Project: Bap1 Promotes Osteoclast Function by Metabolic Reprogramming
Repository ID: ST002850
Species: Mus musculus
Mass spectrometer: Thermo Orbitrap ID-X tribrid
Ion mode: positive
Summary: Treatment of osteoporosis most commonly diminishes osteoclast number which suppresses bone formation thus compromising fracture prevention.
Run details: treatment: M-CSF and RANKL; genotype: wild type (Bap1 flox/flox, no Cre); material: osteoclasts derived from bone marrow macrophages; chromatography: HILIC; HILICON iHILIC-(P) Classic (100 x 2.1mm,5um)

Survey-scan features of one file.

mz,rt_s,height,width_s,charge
132.102,229,1.4e7,10,1
204.123,229,1.4e7,14,1
86.096,229,3.6e6,15,1
304.300,229,2.1e6,10,1
133.105,229,8.7e5,14,1
132.102,234,1.1e7,17,1
118.086,234,1.7e6,12,-
230.248,236,1.5e6,7,1
177.043,237,2.4e5,24,-
342.044,237,2.1e5,22,-
152.057,241,5.6e5,7,1
244.129,241,4.7e5,12,1
98.071,243,2.2e5,91,-
86.096,244,1.9e6,14,-
713.067,244,1.1e6,22,1
688.156,244,3.8e5,9,1
336.053,244,3.4e5,22,-
179.041,244,2.1e5,49,-
711.070,246,8.3e5,24,1
338.050,246,6.6e5,21,-
340.047,246,5.3e5,21,-
717.061,246,4.7e5,22,1
709.073,246,4.5e5,24,1
285.047,246,3.1e5,21,-
287.044,246,2.1e5,19,-
204.087,248,2.9e5,10,1
321.112,250,7.8e5,7,1
261.144,250,7.8e5,9,1
727.435,250,7.3e5,7,1
583.309,250,5.8e5,9,1
207.098,250,4.5e5,7,-
364.221,250,3.3e5,9,2
148.060,250,3.0e5,7,-
248.124,251,3.4e5,7,-
227.114,251,2.5e5,7,-
388.129,251,2.3e5,7,-
112.051,253,2.6e6,5,1
218.114,253,2.8e5,7,-
112.051,256,4.5e6,11,1
133.032,256,1.7e6,9,1
244.093,256,1.6e6,9,1
487.178,256,1.4e6,9,1
104.053,256,7.9e5,9,-
151.062,256,4.8e5,9,1
152.054,256,3.7e5,9,-
387.271,256,3.7e5,18,1
458.272,256,2.1e5,10,1
401.251,258,9.4e5,12,1
205.097,260,2.4e5,5,-
359.265,262,5.8e5,16,1
243.109,262,2.1e5,11,-
373.245,264,1.3e6,11,1
212.095,264,1.2e6,45,1
430.302,264,5.5e5,14,1
188.071,265,2.6e6,11,1
205.097,265,1.4e6,9,1
407.229,265,3.1e5,11,1
541.371,265,2.5e5,12,1
146.060,265,2.1e5,11,1
458.309,267,2.9e5,12,1
474.292,267,2.1e5,11,1
178.107,269,4.9e5,9,-
171.113,269,2.3e5,87,-
212.095,271,1.3e6,11,-
144.982,271,2.6e5,66,-
193.082,271,2.2e5,9,-
247.058,272,7.6e5,9,1
714.396,272,2.2e5,14,2
118.086,274,1.2e7,12,1
72.081,276,4.7e6,11,-
386.113,276,2.9e5,11,1
118.086,278,1.4e7,7,1
72.081,278,5.5e6,9,-
247.129,278,3.0e5,11,1
742.907,279,3.7e5,11,2
116.071,281,1.6e7,5,1
70.065,281,1.8e6,5,1
244.094,281,2.9e5,9,-
72.081,283,1.1e6,9,-
424.699,283,2.5e5,11,2
116.071,285,2.0e7,11,1
118.086,285,1.8e6,12,-
117.074,285,1.1e6,5,1
288.228,285,2.5e5,12,1
70.065,287,2.3e6,9,1
174.033,288,2.7e5,10,-
152.057,290,9.0e6,7,1
117.074,290,7.1e5,7,-
124.087,290,2.2e5,19,1
92.037,292,6.2e5,40,-
567.191,292,3.5e5,9,1
284.099,293,6.0e6,10,1
170.092,293,3.4e5,14,1
153.041,293,2.4e5,10,-
320.164,293,2.3e5,10,1
569.293,295,5.1e5,10,1
619.219,295,3.1e5,9,1
597.853,295,2.1e5,10,2
310.113,297,6.9e6,12,1
274.092,297,6.6e6,12,1
